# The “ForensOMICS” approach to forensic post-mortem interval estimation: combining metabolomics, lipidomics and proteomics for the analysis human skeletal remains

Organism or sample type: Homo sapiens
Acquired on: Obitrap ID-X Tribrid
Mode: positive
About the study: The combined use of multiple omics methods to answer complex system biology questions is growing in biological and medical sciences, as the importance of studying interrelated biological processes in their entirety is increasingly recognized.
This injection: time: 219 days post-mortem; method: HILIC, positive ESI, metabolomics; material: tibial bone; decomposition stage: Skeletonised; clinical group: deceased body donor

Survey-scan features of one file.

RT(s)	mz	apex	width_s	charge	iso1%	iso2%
3	328.2321	4.0e4	4	-	-	-
4	173.4590	8.4e4	4	-	-	-
5	862.6704	3.8e4	16	-	-	-
8	655.0781	4.1e4	7	-	-	-
10	173.4614	2.0e5	5	-	-	-
14	655.4129	3.6e4	8	-	-	-
14	173.4607	1.7e5	7	-	-	-
14	564.0700	5.5e4	12	-	-	-
14	641.7749	4.3e4	11	-	-	-
16	558.9169	3.9e4	17	-	-	-
18	664.4554	3.7e4	13	-	-	-
20	749.5379	4.0e4	5	-	-	-
21	721.5050	1.1e5	41	-	-	-
21	627.1000	6.8e4	2	-	-	-
21	641.7754	5.8e4	2	-	-	-
21	776.4835	5.8e4	4	-	-	-
21	784.4876	4.8e4	14	-	-	-
21	866.5980	4.6e4	3	-	-	-
21	474.2895	4.0e4	4	-	-	-
21	142.9381	4.0e4	29	-	-	-
22	820.5081	3.7e4	21	-	-	-
24	680.8046	4.2e4	16	-	-	-
24	289.2365	4.2e4	8	-	-	-
24	277.1902	4.0e4	12	-	-	-
25	173.4594	1.4e5	2	-	-	-
25	423.7760	4.3e4	15	-	-	-
26	864.0359	4.0e4	40	-	-	-
26	651.7881	3.7e4	38	-	-	-
28	611.7205	4.7e4	5	-	-	-
28	600.4302	4.2e4	10	-	-	-
28	479.3082	1.2e5	6	-	-	-
28	636.7783	1.1e5	5	-	-	-
28	489.3133	9.2e4	56	-	-	-
28	611.0513	8.7e4	8	-	-	-
28	519.0410	6.8e4	2	3	69	-
28	539.7168	6.5e4	6	-	-	-
28	665.7947	6.4e4	8	3	70	-
28	695.1455	4.6e4	2	3	64	-
28	936.5660	4.1e4	6	-	-	-
28	499.3129	4.0e4	13	-	-	-
28	479.6426	3.9e4	14	-	-	-
28	866.5972	3.9e4	12	-	-	-
28	910.1218	3.8e4	10	-	-	-
30	173.4587	1.7e5	3	-	-	-
30	471.7946	1.1e5	7	-	-	-
30	859.1015	4.7e4	5	-	-	-
30	683.4985	4.4e4	23	-	-	-
30	626.3955	4.2e4	10	-	-	-
30	179.0632	3.7e4	10	-	-	-
31	582.3699	7.3e4	3	-	-	-
31	103.9552	6.9e4	23	-	-	-
31	578.7454	4.4e4	27	-	-	-
31	420.3184	3.6e4	47	-	-	-
32	430.2638	4.0e4	76	-	-	-
33	392.7483	3.6e4	18	-	-	-
35	173.4595	1.7e5	4	-	-	-
35	727.5252	3.6e4	20	-	-	-
35	902.1244	7.6e4	6	-	-	-
35	564.0700	5.7e4	6	-	-	-
35	261.1301	5.3e4	27	-	-	-
35	528.9058	4.3e4	9	-	-	-
35	608.0960	4.0e4	13	-	-	-
35	680.8042	3.9e4	8	-	-	-
36	173.4617	2.7e5	4	-	-	-
36	525.0415	4.6e4	7	-	-	-
36	123.0548	4.0e4	3	-	-	-
39	844.5842	3.7e4	8	-	-	-
41	946.1499	4.0e4	22	-	-	-
42	641.0712	4.8e4	4	-	-	-
42	613.0932	3.6e4	14	-	-	-
46	173.4613	2.2e5	3	-	-	-
46	348.2721	4.0e4	4	-	-	-
46	123.0548	3.9e4	17	-	-	-
48	584.4714	4.5e4	4	-	-	-
48	680.8047	4.2e4	8	-	-	-
48	655.4127	3.8e4	20	-	-	-
51	760.4609	4.4e4	18	-	-	-
51	474.2895	3.6e4	6	-	-	-
52	173.4597	1.9e5	3	-	-	-
52	636.7785	1.1e5	4	-	-	-
52	556.4034	3.8e4	12	-	-	-
53	655.0776	3.8e4	7	3	60	-
55	173.4625	7.4e4	4	-	-	-
55	680.8044	3.6e4	17	-	-	-
56	858.5994	1.1e5	6	-	-	-
56	523.6683	8.1e4	8	-	-	-
56	749.5378	4.3e4	9	-	-	-
56	842.5248	3.9e4	6	-	-	-
56	130.1618	3.7e4	43	-	-	-
57	130.1626	3.7e4	7	-	-	-
60	655.4123	3.9e4	8	-	-	-
62	564.0703	5.4e4	5	-	-	-
62	863.5347	3.9e4	9	-	-	-
62	401.7630	4.2e4	10	-	-	-
65	607.4559	4.4e4	12	-	-	-
65	173.4609	2.0e5	2	-	-	-
65	240.1797	5.8e4	19	-	-	-
65	130.1619	3.8e4	32	-	-	-
66	761.5467	4.5e4	13	-	-	-
67	582.5916	5.1e4	10	-	-	-
67	416.2848	5.1e4	9	-	-	-
67	569.0675	4.3e4	31	-	-	-
67	718.0229	3.9e4	11	-	-	-
68	695.5081	3.8e4	10	-	-	-
70	460.3108	4.8e4	9	-	-	-
70	372.2588	8.7e4	10	-	-	-
70	284.2059	7.3e4	20	-	-	-
70	640.7368	4.9e4	7	-	-	-
70	673.9969	4.8e4	3	-	-	-
70	701.5585	3.9e4	14	-	-	-
70	519.7101	3.7e4	3	-	-	-
71	598.4179	4.2e4	7	-	-	-
71	798.4988	4.2e4	7	-	-	-
71	945.6479	4.0e4	4	-	-	-
73	378.3573	4.3e4	7	-	-	-
74	564.0702	3.7e4	6	-	-	-
74	173.4626	1.2e5	5	-	-	-
74	464.2984	8.3e4	4	-	-	-
74	629.4691	7.3e4	2	-	-	-
74	754.4721	6.0e4	4	-	-	-
74	665.7947	5.3e4	4	-	-	-
74	519.3753	4.8e4	20	-	-	-
74	528.9058	4.2e4	24	-	-	-
74	946.1504	4.0e4	20	-	-	-
75	640.4016	3.6e4	13	-	-	-
77	173.4599	2.5e5	3	-	-	-
77	651.4817	5.8e4	3	-	-	-
77	644.4563	4.7e4	5	-	-	-
78	479.6426	5.0e4	23	-	-	-
80	423.7762	4.8e4	17	-	-	-
80	627.0998	4.7e4	20	-	-	-
80	583.7428	4.6e4	5	-	-	-
80	611.7202	3.9e4	29	-	-	-
80	613.0933	3.6e4	8	-	-	-
80	489.8152	4.6e4	5	-	-	-
81	422.3833	5.1e4	12	-	-	-
81	784.4875	4.1e4	29	-	-	-
82	328.2320	1.2e5	7	-	-	-
82	466.4088	6.6e4	4	-	-	-
82	416.2847	6.5e4	6	-	-	-
82	886.0500	5.6e4	5	-	-	-
82	641.7760	4.9e4	11	-	-	-
82	717.5205	4.9e4	3	-	-	-
82	683.4987	4.8e4	5	-	-	-
82	504.3369	4.3e4	8	-	-	-
82	349.1824	4.3e4	8	-	-	-
82	597.5114	4.3e4	18	-	-	-
82	892.5388	4.2e4	44	-	-	-
82	578.7458	3.9e4	13	-	-	-
82	364.3415	3.8e4	13	-	-	-
82	386.2382	3.6e4	17	-	-	-
84	837.0883	4.4e4	19	-	-	-
84	173.4624	1.2e5	9	-	-	-
85	173.4599	1.8e5	3	-	-	-
85	567.3600	1.2e5	26	-	-	-
85	484.3790	5.3e4	14	-	-	-
85	902.6258	3.7e4	15	-	-	-
89	651.1193	5.3e4	5	-	-	-
89	655.0777	4.4e4	13	3	65	-
89	289.2363	4.3e4	9	-	-	-
91	445.7891	3.8e4	63	-	-	-
91	602.9424	3.7e4	23	-	-	-
93	491.2911	8.2e4	5	-	-	-
93	530.2456	7.0e4	5	-	-	-
93	532.2421	5.6e4	3	-	-	-
93	534.2582	3.7e4	3	-	-	-
93	627.2287	3.7e4	3	-	-	-
95	601.2134	7.4e4	4	-	-	-
95	504.2303	1.5e5	5	1	30	67
95	737.5440	1.4e5	7	-	-	-
95	603.2102	5.0e4	3	-	-	-
95	532.2615	4.6e4	5	-	-	-
96	832.2378	1.1e5	6	-	-	-
96	709.3779	1.0e5	7	-	-	-
96	640.4019	4.8e4	12	-	-	-
96	424.2743	4.6e4	5	-	-	-
96	549.0607	7.6e4	6	-	-	-
96	740.2198	5.0e4	3	3	186	-
96	349.1827	4.4e4	6	-	-	-
97	758.2196	2.8e5	5	1	71	56
97	833.2392	1.2e5	6	1	79	52
97	701.5247	6.8e4	5	-	-	-
97	985.2286	5.8e4	4	-	-	-
97	564.0698	4.7e4	17	-	-	-
97	628.1919	4.4e4	3	-	-	-
97	934.6373	2.6e5	4	1	62	24
97	603.3690	1.2e5	4	-	-	-
97	662.8308	1.2e5	3	-	-	-
97	620.3954	1.1e5	3	-	-	-
97	906.2571	8.9e4	5	1	82	69
97	643.1482	8.3e4	4	-	-	-
97	706.4931	7.5e4	5	-	-	-
97	586.3425	5.9e4	3	-	-	-
97	709.4517	4.3e4	3	-	-	-
97	170.1224	3.7e4	3	-	-	-
97	165.8654	3.7e4	3	-	-	-
98	793.6066	1.7e5	8	1	29	-
98	644.4894	1.6e5	4	-	-	-
98	869.1443	1.3e5	4	-	-	-
98	631.4945	9.2e4	6	-	-	-
